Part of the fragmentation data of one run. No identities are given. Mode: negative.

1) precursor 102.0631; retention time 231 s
strong (>30%): 102.0632
weak (<5%): 57.8070 57.8104 58.9379 70.4828 73.5133 76.7378 80.1912 83.5122 83.8424 83.8770 86.3665 87.8152 96.2282

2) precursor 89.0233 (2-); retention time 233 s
strong (>30%): 89.0234
weak (<5%): 70.4291 70.4428 71.0126 73.4719 73.4832 76.6895 76.6944 76.7006 80.1464 83.8184 83.8241 83.8452 107.8833

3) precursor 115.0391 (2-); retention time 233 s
strong (>30%): 68.9945 76.7389 107.8811 115.0389
medium (5-30%): 58.9373 73.5527 80.1821 80.2214 80.2358 83.8264 83.8700 83.9267 92.0518 133.6289

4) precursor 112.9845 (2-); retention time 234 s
strong (>30%): 68.9947
medium (5-30%): 112.9847

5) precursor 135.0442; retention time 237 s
strong (>30%): 91.0544 135.0445
medium (5-30%): 68.9383 76.9347 77.9442 88.0327 90.9925 107.8789

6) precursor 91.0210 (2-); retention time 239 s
strong (>30%): 74.9898 93.0004
medium (5-30%): 59.9662 91.0212
weak (<5%): 75.9611

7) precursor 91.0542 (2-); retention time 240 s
strong (>30%): 74.9898 93.0004
medium (5-30%): 59.9662
weak (<5%): 59.0128 75.9612

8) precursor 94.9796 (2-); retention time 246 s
strong (>30%): 76.9691 94.9797

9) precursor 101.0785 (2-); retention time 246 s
strong (>30%): 70.2507 70.3840 76.5362 76.5752 76.6381 77.9405 83.5724 107.8765

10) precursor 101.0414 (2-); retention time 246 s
strong (>30%): 101.0599

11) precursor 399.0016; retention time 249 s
strong (>30%): 399.0027
medium (5-30%): 361.0297 363.0267
weak (<5%): 83.8812 83.8943 83.9001 83.9335 83.9387 87.8650 92.0785 155.8436 184.1356

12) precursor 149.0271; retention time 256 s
strong (>30%): 149.0271
medium (5-30%): 101.0231 107.8746
weak (<5%): 75.8741 76.0358 77.9409 82.9011 83.0543 107.9677

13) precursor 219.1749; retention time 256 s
strong (>30%): 219.1755
weak (<5%): 75.9201 82.8666 82.8740 82.9080 82.9569 82.9625 82.9818 91.0543 133.0648

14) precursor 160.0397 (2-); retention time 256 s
strong (>30%): 160.0399
weak (<5%): 104.0496 131.0368 132.0445

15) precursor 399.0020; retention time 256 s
strong (>30%): 399.0027
medium (5-30%): 361.0262
weak (<5%): 77.9365 79.9736 83.8754 107.8712 160.9652 363.0258

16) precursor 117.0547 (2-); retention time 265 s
strong (>30%): 71.0492 117.0549
weak (<5%): 76.7314 76.7899 80.2097 80.2430 83.9339 83.9554 92.0768 92.2839 96.2217 101.4009 107.8746 133.6767

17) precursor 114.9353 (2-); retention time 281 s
strong (>30%): 114.9354
weak (<5%): 58.9338 70.4743 73.5049 76.7395 76.7499 76.7542 76.7853 80.1990 80.2036 83.8910 101.4230 101.5037 133.6988

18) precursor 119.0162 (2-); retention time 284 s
strong (>30%): 65.0133 70.4095 70.4374 76.6889 76.6934 77.9433 80.3650 80.3972 84.0367 84.0636 87.8598 96.8408 101.4521 133.7386

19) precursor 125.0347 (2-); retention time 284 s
strong (>30%): 125.0347
medium (5-30%): 77.9413 133.6047
weak (<5%): 70.6944 76.7456 76.7916 76.7969 80.2281 80.2415 83.9001 83.9059 83.9243 87.8393 87.8768

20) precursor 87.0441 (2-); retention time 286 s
strong (>30%): 87.0442
weak (<5%): 52.1593 53.6575 54.1294 67.3076 70.1619 70.6999 73.1771 76.4346 76.5368 76.6280 83.5178 96.3547

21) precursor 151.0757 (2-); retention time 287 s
strong (>30%): 151.0758
medium (5-30%): 76.1340 79.3893 79.4501 79.5571 83.1092 83.1906 83.2170 87.1291 91.3002 96.2257 106.0032 121.7822 136.0157

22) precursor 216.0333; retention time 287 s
strong (>30%): 201.0101 216.0337
medium (5-30%): 79.9563 80.9642
weak (<5%): 136.0394 154.0946 200.0022

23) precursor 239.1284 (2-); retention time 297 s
strong (>30%): 217.1339 239.1287
medium (5-30%): 217.6353
weak (<5%): 223.0288 300.3293 331.2281 375.2557 379.2128

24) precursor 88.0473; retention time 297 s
strong (>30%): 88.0475
weak (<5%): 63.9064 70.2860 73.2364 76.3463 76.5750 83.5647 83.5907 86.3627

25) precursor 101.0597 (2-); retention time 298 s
strong (>30%): 101.0599
medium (5-30%): 56.9947
weak (<5%): 60.9918 70.4861 70.4908 73.5212 76.7347 76.7513 76.7562 80.1866 80.1990 80.2048 83.8713 92.0752

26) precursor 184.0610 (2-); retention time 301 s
strong (>30%): 140.0710 184.0612
medium (5-30%): 96.0445
weak (<5%): 69.0333 70.0285 83.0127 83.0490 84.0445 98.0237 98.0601 112.0394 125.0476 155.9780 166.0500

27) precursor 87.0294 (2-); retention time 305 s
strong (>30%): 87.0442

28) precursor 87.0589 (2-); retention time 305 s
strong (>30%): 87.0442

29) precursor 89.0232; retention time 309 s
strong (>30%): 89.0235
weak (<5%): 58.9359 71.0127 87.0074

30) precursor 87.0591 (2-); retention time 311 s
strong (>30%): 87.0442

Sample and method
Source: Homo sapiens
Instrument: Thermo Q Exactive HF hybrid Orbitrap
Preparation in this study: Stool polar metabolite extraction at 10 mg/mL; HILIC (SeQuant ZIC-pHILIC) LC-MS/MS on Thermo Q Exactive HF with data-dependent acquisition.
Material: feces
Clinical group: peanut allergic
Run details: allergic infant: Allergic 8 yrs; chromatography: HILIC; SeQuant ZIC-pHILIC (150 x 2.1 mm,5um)
Project: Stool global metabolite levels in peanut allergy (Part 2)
